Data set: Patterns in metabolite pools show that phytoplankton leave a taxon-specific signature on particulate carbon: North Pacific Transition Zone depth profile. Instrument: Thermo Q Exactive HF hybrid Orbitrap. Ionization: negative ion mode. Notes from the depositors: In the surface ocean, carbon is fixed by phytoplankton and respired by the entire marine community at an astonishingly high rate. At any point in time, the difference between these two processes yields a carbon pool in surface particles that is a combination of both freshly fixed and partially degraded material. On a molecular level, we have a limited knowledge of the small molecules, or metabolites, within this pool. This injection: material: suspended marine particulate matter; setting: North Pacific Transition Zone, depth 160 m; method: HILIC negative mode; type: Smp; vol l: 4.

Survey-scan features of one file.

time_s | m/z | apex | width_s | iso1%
842 | 226.054 | 7.6e4 | 11 | -
843 | 135.944 | 3.0e5 | 63 | -
844 | 214.833 | 2.8e5 | 66 | -
844 | 140.965 | 1.9e5 | 35 | -
844 | 60.974 | 1.7e5 | 7 | -
844 | 274.945 | 1.1e5 | 7 | -
845 | 311.898 | 1.2e5 | 14 | -
846 | 268.072 | 1.3e5 | 81 | -
846 | 85.028 | 9.9e4 | 14 | -
846 | 134.960 | 8.0e4 | 12 | -
847 | 104.985 | 2.1e5 | 30 | -
847 | 221.801 | 1.5e5 | 162 | -
847 | 209.942 | 9.6e4 | 12 | -
847 | 121.043 | 8.9e4 | 12 | -
848 | 312.397 | 1.2e5 | 22 | -
848 | 171.138 | 1.2e5 | 18 | -
848 | 310.898 | 1.2e5 | 5 | -
848 | 216.830 | 1.1e5 | 4 | -
848 | 100.970 | 9.5e4 | 12 | -
848 | 162.976 | 1.4e5 | 94 | -
848 | 86.024 | 1.3e5 | 31 | -
849 | 101.023 | 1.9e5 | 5 | -
849 | 61.009 | 1.8e5 | 13 | -
849 | 61.008 | 1.3e5 | 5 | -
849 | 157.997 | 1.1e5 | 13 | -
849 | 166.928 | 9.9e4 | 17 | -
849 | 213.074 | 8.9e4 | 14 | -
850 | 91.029 | 2.9e5 | 5 | -
850 | 105.045 | 1.8e5 | 8 | -
850 | 133.051 | 1.7e5 | 9 | -
850 | 134.035 | 1.5e5 | 9 | -
850 | 171.067 | 1.5e5 | 9 | -
851 | 92.024 | 2.8e5 | 4 | -
851 | 136.051 | 2.6e5 | 4 | -
851 | 98.024 | 2.0e5 | 5 | -
851 | 120.056 | 1.8e5 | 7 | -
851 | 163.062 | 1.8e5 | 9 | -
851 | 123.055 | 1.7e5 | 7 | -
851 | 130.040 | 1.5e5 | 7 | -
851 | 82.040 | 1.4e5 | 24 | -
